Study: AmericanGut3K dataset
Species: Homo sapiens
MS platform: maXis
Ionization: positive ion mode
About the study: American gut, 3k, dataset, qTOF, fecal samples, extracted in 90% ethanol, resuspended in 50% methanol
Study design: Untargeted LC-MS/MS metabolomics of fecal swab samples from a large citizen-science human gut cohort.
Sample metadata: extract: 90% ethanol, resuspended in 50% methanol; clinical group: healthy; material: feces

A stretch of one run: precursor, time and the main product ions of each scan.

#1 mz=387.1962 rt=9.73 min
x: [80.950,89.061,208.066,237.151,318.995,338.403,339.357,341.194,385.255,385.295,387.200]
relInt: [0.11,0.07,0.04,0.06,0.03,0.07,0.04,0.22,0.26,0.12,1.00]

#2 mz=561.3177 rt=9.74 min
x: [124.089,125.087,185.892,190.897,224.169,260.166,261.079,275.171,281.286,281.304,282.284,310.310,327.334,390.969,423.345,457.271,469.317,494.994,515.320,516.274,516.322,518.308,529.327,558.830,559.125,559.382,559.517,561.325]
relInt: [0.07,0.04,0.03,0.04,0.03,0.05,0.05,0.03,0.03,0.04,0.11,0.18,0.08,0.04,0.05,0.05,0.03,0.03,0.14,0.06,0.05,0.03,0.03,0.05,0.03,1.00,0.14,0.91]

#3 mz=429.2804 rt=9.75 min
x: [80.947,90.976,135.079,165.096,190.902,199.076,208.915,301.020,359.295,385.205,386.236,427.078,427.207,427.258,427.300,429.284]
relInt: [0.05,0.14,0.12,0.05,0.05,0.06,0.08,0.08,0.09,0.05,0.06,0.07,0.13,0.06,1.00,0.67]

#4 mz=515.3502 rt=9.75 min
x: [98.984,144.087,171.097,181.949,182.080,208.919,241.032,281.047,283.259,293.206,318.205,381.299,407.814,446.042,451.065,499.445,512.320,512.374,513.361,513.517,515.352]
relInt: [0.10,0.07,0.07,0.18,0.07,0.07,0.06,0.05,0.08,0.08,0.05,0.05,0.05,0.04,0.05,0.06,0.06,0.09,0.12,0.18,1.00]

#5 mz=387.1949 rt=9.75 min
x: [190.900,218.996,283.158,284.150,341.186,371.231,385.011,385.253,385.466,387.197]
relInt: [0.04,0.04,0.09,0.04,0.17,0.05,0.07,0.54,0.05,1.00]

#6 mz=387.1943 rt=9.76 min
x: [210.224,211.096,218.915,219.062,237.155,272.228,284.156,341.191,367.188,385.262,385.295,387.199]
relInt: [0.04,0.03,0.03,0.03,0.04,0.05,0.03,0.07,0.05,0.23,0.11,1.00]

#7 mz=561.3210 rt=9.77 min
x: [75.044,90.976,99.082,121.140,124.087,166.132,170.089,177.116,195.799,200.061,222.979,225.888,282.277,286.139,300.934,310.311,315.834,354.249,362.975,395.210,400.256,514.389,515.324,557.163,559.378,559.512,559.568,561.323]
relInt: [0.04,0.03,0.04,0.08,0.03,0.08,0.03,0.04,0.03,0.04,0.05,0.03,0.14,0.03,0.06,0.18,0.03,0.04,0.05,0.04,0.04,0.03,0.03,0.05,0.87,0.23,0.04,1.00]

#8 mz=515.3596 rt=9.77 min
x: [89.059,140.066,176.961,188.908,190.908,191.066,198.859,205.110,208.915,253.141,267.183,274.809,285.192,290.833,308.814,355.224,411.263,420.788,428.654,468.365,497.329,512.469,512.490,513.344,513.539,515.357]
relInt: [0.07,0.06,0.04,0.04,0.10,0.06,0.04,0.04,0.04,0.06,0.04,0.06,0.07,0.05,0.06,0.05,0.04,0.06,0.06,0.06,0.04,0.04,0.05,0.06,0.08,1.00]

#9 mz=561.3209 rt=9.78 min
x: [98.984,124.087,124.097,165.048,186.850,189.012,237.195,282.282,302.247,305.297,310.310,326.334,327.327,344.773,371.233,458.278,480.022,504.300,505.410,515.316,558.369,559.020,559.266,559.311,559.384,559.518,559.559,561.326]
relInt: [0.04,0.04,0.05,0.03,0.06,0.05,0.04,0.13,0.05,0.04,0.06,0.04,0.03,0.08,0.04,0.03,0.06,0.04,0.04,0.15,0.04,0.03,0.04,0.09,1.00,0.49,0.08,0.91]

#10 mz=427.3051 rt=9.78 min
x: [161.056,178.995,190.903,312.190,336.328,380.306,391.195,424.481,425.218,425.485,427.302]
relInt: [0.04,0.06,0.04,0.06,0.05,0.10,0.04,0.04,0.06,0.08,1.00]

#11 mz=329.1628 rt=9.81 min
x: [90.977,158.958,165.114,187.874,193.976,229.101,264.889,270.165,281.910,283.159,284.811,305.914,306.891,313.121,327.193]
relInt: [0.46,0.48,0.50,0.46,0.79,0.54,0.50,0.37,0.29,1.00,0.29,0.34,0.59,0.32,0.39]

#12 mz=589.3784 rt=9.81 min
x: [82.944,84.042,137.107,140.047,161.056,205.091,229.080,285.954,306.997,310.313,315.182,338.360,352.254,398.831,481.986,507.729,524.996,586.036,587.341,587.436,587.494,587.550]
relInt: [0.07,0.05,0.12,0.10,0.09,0.10,0.07,0.05,0.07,0.10,0.06,0.09,0.09,0.09,0.07,0.09,0.08,0.07,0.12,0.20,0.07,1.00]

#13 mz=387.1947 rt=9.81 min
x: [88.084,121.070,177.110,177.128,225.052,258.151,283.148,326.257,341.194,344.045,344.994,351.178,385.174,385.224,385.258,385.301,387.197]
relInt: [0.05,0.05,0.04,0.06,0.06,0.06,0.09,0.06,0.04,0.04,0.04,0.03,0.09,0.04,0.30,0.06,1.00]

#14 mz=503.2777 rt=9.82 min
x: [145.103,152.014,161.048,190.153,195.971,197.125,203.067,292.908,333.006,333.210,333.852,335.220,368.207,381.290,383.806,418.977,419.993,420.963,448.396,457.275,500.315,501.344,503.284]
relInt: [0.03,0.05,0.03,0.04,0.05,0.10,0.04,0.04,0.04,0.03,0.03,0.04,0.04,0.03,0.05,0.05,0.05,0.04,0.04,0.21,0.05,0.17,1.00]

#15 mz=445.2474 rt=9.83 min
x: [87.048,107.965,327.222,342.193,399.231,401.248,443.307,443.336]
relInt: [0.20,0.18,0.14,0.18,0.64,0.14,0.88,1.00]

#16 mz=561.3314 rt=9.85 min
x: [158.963,175.132,179.106,226.113,281.288,282.276,309.326,310.314,330.849,335.263,353.108,390.069,390.217,390.320,392.975,415.225,458.283,513.380,515.315,541.319,558.293,558.461,559.116,559.382,559.458,559.518,559.588,561.325]
relInt: [0.03,0.03,0.03,0.03,0.03,0.04,0.06,0.15,0.03,0.03,0.03,0.03,0.06,0.05,0.04,0.03,0.04,0.04,0.06,0.04,0.04,0.05,0.04,1.00,0.04,0.29,0.03,0.78]

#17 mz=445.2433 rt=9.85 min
x: [97.101,107.964,113.136,129.073,175.074,184.891,279.129,303.164,327.817,343.204,399.245,403.065,404.973,442.349,442.734,443.299,443.335,445.242]
relInt: [0.03,0.06,0.04,0.03,0.03,0.03,0.05,0.04,0.04,0.03,0.08,0.04,0.03,0.02,0.03,0.19,0.07,1.00]

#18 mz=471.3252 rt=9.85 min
x: [80.949,135.122,199.140,311.166,322.357,380.935,383.969,408.254,410.476,410.967,417.214,425.314,468.338,468.432,468.537,469.354,469.382,471.330]
relInt: [0.05,0.04,0.06,0.05,0.04,0.04,0.06,0.04,0.06,0.05,0.05,0.04,0.07,0.04,0.06,0.04,0.05,1.00]

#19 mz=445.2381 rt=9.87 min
x: [89.063,158.046,163.000,183.061,216.923,238.954,247.205,295.185,324.271,341.193,342.200,357.179,385.102,399.236,400.228,404.975,424.858,443.294,443.334,445.239]
relInt: [0.04,0.03,0.03,0.03,0.03,0.04,0.02,0.02,0.02,0.04,0.04,0.03,0.02,0.09,0.03,0.03,0.02,0.08,0.07,1.00]

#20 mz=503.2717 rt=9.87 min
x: [97.100,129.047,146.084,165.907,205.195,219.209,242.081,253.807,307.194,339.165,343.195,385.265,422.959,457.277,458.292,478.684,484.983,487.749,496.840,497.129,500.264,500.340,500.519,501.206,501.342,501.369]
relInt: [0.29,0.45,0.27,0.27,0.26,0.31,0.18,0.19,0.22,0.34,0.21,0.31,0.21,0.25,0.76,0.25,0.21,0.18,0.19,0.18,0.29,0.26,0.20,0.45,0.77,1.00]

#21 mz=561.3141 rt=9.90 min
x: [131.069,139.149,159.113,222.966,254.811,282.283,298.228,299.306,310.306,319.263,344.931,380.985,411.265,417.208,453.134,495.018,513.373,515.319,516.311,518.885,558.377,558.562,558.984,559.149,559.301,559.382,559.457,559.520]
relInt: [0.05,0.06,0.05,0.06,0.08,0.09,0.04,0.04,0.09,0.04,0.07,0.04,0.04,0.05,0.05,0.07,0.04,0.15,0.05,0.06,0.04,0.04,0.04,0.04,0.04,1.00,0.06,0.39]

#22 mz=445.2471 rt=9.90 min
x: [139.108,175.031,184.887,241.081,264.063,284.154,341.198,387.227,399.239,401.233,401.285,407.243,427.357,443.218,443.292,443.331]
relInt: [0.22,0.33,0.27,0.21,0.26,0.23,0.23,0.17,0.60,0.40,0.18,0.23,0.21,0.30,1.00,0.89]

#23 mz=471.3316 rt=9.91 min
x: [85.103,91.052,177.110,241.142,243.944,267.792,308.808,353.153,365.753,401.052,430.975,440.367,468.525,469.167,469.312,469.393,471.331]
relInt: [0.07,0.11,0.07,0.08,0.06,0.07,0.06,0.08,0.10,0.06,0.06,0.10,0.05,0.06,0.13,0.09,1.00]

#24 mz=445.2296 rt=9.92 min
x: [80.948,90.977,106.949,107.943,107.964,184.885,275.897,276.925,277.062,307.300,333.116,341.201,399.227,400.239,442.366,443.254,443.299,443.334]
relInt: [0.21,0.23,0.21,0.22,0.28,0.19,0.22,0.19,0.16,0.16,0.17,0.23,0.61,0.32,0.38,0.21,0.78,1.00]

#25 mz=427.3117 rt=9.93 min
x: [90.978,116.079,208.907,254.254,292.309,357.886,425.295,425.331,425.392,425.444,425.483]
relInt: [0.73,0.47,0.47,0.36,0.80,0.56,0.49,0.45,0.42,1.00,0.38]

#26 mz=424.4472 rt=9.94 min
x: [90.979,97.014,133.091,162.905,163.000,188.895,190.902,190.969,195.125,196.122,218.917,226.228,242.287,255.232,295.001,318.961,354.978,362.334,366.197,377.324,377.354,380.309,383.003,384.878,405.362,407.277,422.346,424.451]
relInt: [0.14,0.07,0.07,0.12,0.09,0.06,0.10,0.15,0.24,0.08,0.09,0.12,0.09,0.11,0.09,0.09,0.13,0.09,0.08,0.09,0.13,0.09,0.18,0.09,0.12,0.07,0.11,1.00]

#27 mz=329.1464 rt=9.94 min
x: [90.974,158.962,181.086,222.892,225.104,281.057,286.978,310.302]
relInt: [0.56,1.00,0.54,0.61,0.61,0.56,0.39,0.41]

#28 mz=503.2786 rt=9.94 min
x: [147.121,167.103,186.183,199.095,309.075,311.295,365.270,399.236,401.287,445.203,447.270,457.271,458.286,459.037,479.813,482.023,500.476,501.216,501.348,503.281]
relInt: [0.03,0.03,0.05,0.03,0.04,0.04,0.04,0.03,0.03,0.03,0.04,0.09,0.04,0.04,0.03,0.05,0.03,0.04,0.09,1.00]

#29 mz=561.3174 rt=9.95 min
x: [84.044,125.134,158.966,175.131,219.166,227.117,247.164,282.279,310.307,327.342,411.277,416.012,457.275,458.282,476.297,487.165,505.244,513.375,515.314,517.410,537.035,546.465,551.045,558.424,559.273,559.385,559.519,561.323]
relInt: [0.03,0.03,0.02,0.03,0.03,0.02,0.03,0.11,0.05,0.05,0.06,0.02,0.03,0.03,0.05,0.04,0.02,0.03,0.12,0.04,0.04,0.03,0.03,0.05,0.03,0.85,0.30,1.00]

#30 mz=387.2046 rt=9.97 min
x: [80.950,125.024,168.052,215.063,216.923,228.081,232.034,283.162,304.981,321.147,332.110,341.196,368.265,385.257,387.200]
relInt: [0.03,0.05,0.04,0.04,0.05,0.05,0.04,0.08,0.03,0.03,0.04,0.17,0.05,0.32,1.00]

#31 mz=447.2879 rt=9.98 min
x: [80.946,117.057,215.072,276.888,284.797,295.201,341.203,364.986,399.246,422.972,427.273,444.338,445.177,445.240,445.319,447.292]
relInt: [0.04,0.05,0.05,0.04,0.04,0.04,0.04,0.05,0.18,0.04,0.04,0.12,0.11,1.00,0.07,0.20]

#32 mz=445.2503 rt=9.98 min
x: [165.163,191.064,193.905,227.129,237.038,274.747,275.878,333.051,357.205,359.042,360.970,373.239,399.236,400.241,409.126,425.020,430.245,442.322,442.367,443.301,443.339]
relInt: [0.15,0.15,0.15,0.10,0.19,0.35,0.24,0.16,0.27,0.16,0.15,0.18,0.54,0.29,0.16,0.18,0.12,0.10,0.13,1.00,1.00]

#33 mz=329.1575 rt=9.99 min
x: [90.977,126.090,128.109,158.963,225.107,252.232,261.127,283.159,305.969,327.124,327.192,327.252,327.382,329.157]
relInt: [0.10,0.08,0.06,0.16,0.06,0.05,0.05,0.07,0.05,0.05,0.08,0.05,0.07,1.00]

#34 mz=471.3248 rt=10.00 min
x: [149.130,220.949,291.245,363.151,401.007,409.226,412.384,422.770,423.319,429.295,468.263,468.420,468.539,469.201,469.236,469.335,469.554,471.329]
relInt: [0.06,0.03,0.07,0.04,0.04,0.03,0.06,0.03,0.04,0.04,0.05,0.05,0.04,0.05,0.08,0.07,0.04,1.00]

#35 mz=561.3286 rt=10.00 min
x: [80.961,86.029,125.087,158.961,171.093,214.085,226.261,282.280,291.116,299.303,306.176,308.941,310.310,327.342,328.993,330.827,395.292,411.276,457.284,496.474,515.264,515.315,516.142,516.310,558.364,559.378,559.516,561.325]
relInt: [0.04,0.04,0.02,0.05,0.03,0.02,0.04,0.13,0.03,0.02,0.02,0.02,0.03,0.03,0.03,0.03,0.04,0.02,0.07,0.02,0.04,0.06,0.02,0.05,0.04,0.71,0.20,1.00]

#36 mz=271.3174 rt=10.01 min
x: [85.098,156.012,247.804,254.212,254.252]
relInt: [1.00,0.42,0.88,0.54,0.56]

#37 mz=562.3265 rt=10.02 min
x: [87.043,90.975,183.061,195.036,247.233,279.152,282.276,299.309,309.895,310.311,328.329,394.919,423.206,445.035,457.270,479.314,513.357,515.331,516.321,520.495,546.204,559.382,559.515,560.324,560.384,560.458,560.521,562.331]
relInt: [0.07,0.07,0.08,0.09,0.07,0.07,0.25,0.07,0.07,0.62,0.10,0.06,0.11,0.10,0.19,0.06,0.10,0.17,0.15,0.16,0.06,1.00,0.37,0.13,0.44,0.08,0.20,0.70]

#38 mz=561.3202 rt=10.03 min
x: [91.124,124.051,125.085,146.119,182.080,209.117,261.168,282.277,299.145,299.311,301.089,309.328,310.302,318.052,341.214,369.217,515.315,518.971,531.345,539.459,552.699,558.378,559.134,559.274,559.382,559.517,559.748,561.325]
relInt: [0.03,0.03,0.04,0.05,0.02,0.02,0.03,0.10,0.03,0.03,0.03,0.03,0.03,0.02,0.03,0.05,0.08,0.03,0.03,0.03,0.03,0.04,0.05,0.04,0.40,0.26,0.03,1.00]

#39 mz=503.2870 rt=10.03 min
x: [87.053,90.976,169.046,193.087,208.911,221.099,225.075,226.220,239.242,272.090,307.223,311.300,315.192,319.134,338.874,423.109,434.969,437.201,438.195,457.236,457.283,458.293,500.364,501.346,501.414,503.285]
relInt: [0.10,0.04,0.06,0.06,0.05,0.04,0.03,0.05,0.05,0.06,0.04,0.05,0.04,0.04,0.05,0.05,0.04,0.11,0.04,0.04,0.07,0.04,0.07,0.16,0.04,1.00]

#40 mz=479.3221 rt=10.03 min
x: [88.047,98.984,106.963,124.938,187.154,225.050,229.050,267.169,363.165,396.983,414.992,420.921,421.788,436.127,477.430,479.322]
relInt: [0.07,0.25,0.10,0.09,0.07,0.06,0.10,0.09,0.07,0.11,0.11,0.07,0.09,0.11,0.10,1.00]

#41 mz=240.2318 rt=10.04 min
x: [82.944,85.101,125.130,189.120,189.165]
relInt: [0.70,0.63,0.87,0.73,1.00]

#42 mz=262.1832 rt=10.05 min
x: [76.017,95.062,146.074,201.105,262.181]
relInt: [0.18,0.25,0.31,0.17,1.00]

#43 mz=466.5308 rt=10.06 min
x: [89.057,90.976,98.982,113.130,141.148,149.130,184.888,211.116,227.205,229.003,239.124,239.154,242.286,250.308,283.186,327.774,340.200,352.807,383.288,400.070,407.209,427.000,446.289,465.009,466.534]
relInt: [0.09,0.07,0.10,0.06,0.05,0.09,0.06,0.07,0.12,0.05,0.07,0.08,0.07,0.09,0.10,0.14,0.05,0.06,0.07,0.10,0.08,0.06,0.06,0.06,1.00]

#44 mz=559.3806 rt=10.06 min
x: [145.076,181.085,183.063,184.071,209.114,222.100,226.938,231.120,261.163,303.104,309.316,323.892,324.129,335.230,350.107,382.749,393.979,458.275,462.139,488.135,513.344,515.329,527.408,556.391,556.443,556.900,557.485,559.379]
relInt: [0.05,0.04,0.05,0.05,0.05,0.06,0.06,0.06,0.05,0.04,0.06,0.04,0.05,0.04,0.05,0.04,0.05,0.08,0.06,0.04,0.05,0.12,0.07,0.06,0.05,0.04,0.07,1.00]

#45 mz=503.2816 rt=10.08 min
x: [165.119,223.005,258.006,266.990,286.917,296.150,353.225,371.153,373.106,399.228,400.965,434.265,437.207,457.269,458.290,500.379,501.273,501.341,503.282]
relInt: [0.05,0.06,0.05,0.06,0.07,0.04,0.04,0.05,0.04,0.08,0.05,0.06,0.05,0.09,0.06,0.07,0.04,0.13,1.00]

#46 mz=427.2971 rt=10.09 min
x: [172.142,258.897,367.143,375.096,424.499,425.177,425.228]
relInt: [1.00,0.61,0.67,0.73,0.97,0.79,0.70]

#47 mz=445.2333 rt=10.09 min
x: [107.961,116.994,168.070,179.104,358.257,396.984,399.233,401.996,425.322,443.299,443.331]
relInt: [0.18,0.21,0.19,0.29,0.23,0.18,0.41,0.24,0.15,0.32,1.00]

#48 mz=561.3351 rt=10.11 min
x: [87.045,133.087,160.115,183.064,208.052,279.076,282.239,282.281,307.315,310.312,336.931,338.086,396.150,457.279,487.315,493.037,495.001,504.335,515.321,523.044,541.465,558.366,558.517,558.953,559.256,559.383,559.515,561.329]
relInt: [0.07,0.03,0.05,0.04,0.03,0.03,0.03,0.12,0.04,0.08,0.04,0.03,0.03,0.04,0.03,0.06,0.03,0.04,0.12,0.03,0.03,0.03,0.03,0.03,0.04,0.64,0.30,1.00]

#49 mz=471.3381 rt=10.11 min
x: [77.002,105.070,198.016,230.251,287.042,322.882,407.211,425.299,468.435,468.551,469.230]
relInt: [0.59,0.49,0.47,0.45,0.80,1.00,0.53,0.41,0.39,0.84,0.55]

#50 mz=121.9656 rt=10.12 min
x: [80.938,121.965]
relInt: [0.05,1.00]

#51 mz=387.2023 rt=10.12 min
x: [115.954,140.972,267.136,283.152,324.320,328.035,329.165,341.192,368.388,385.250,385.289,387.197]
relInt: [0.02,0.04,0.04,0.05,0.04,0.05,0.04,0.09,0.07,0.20,0.18,1.00]
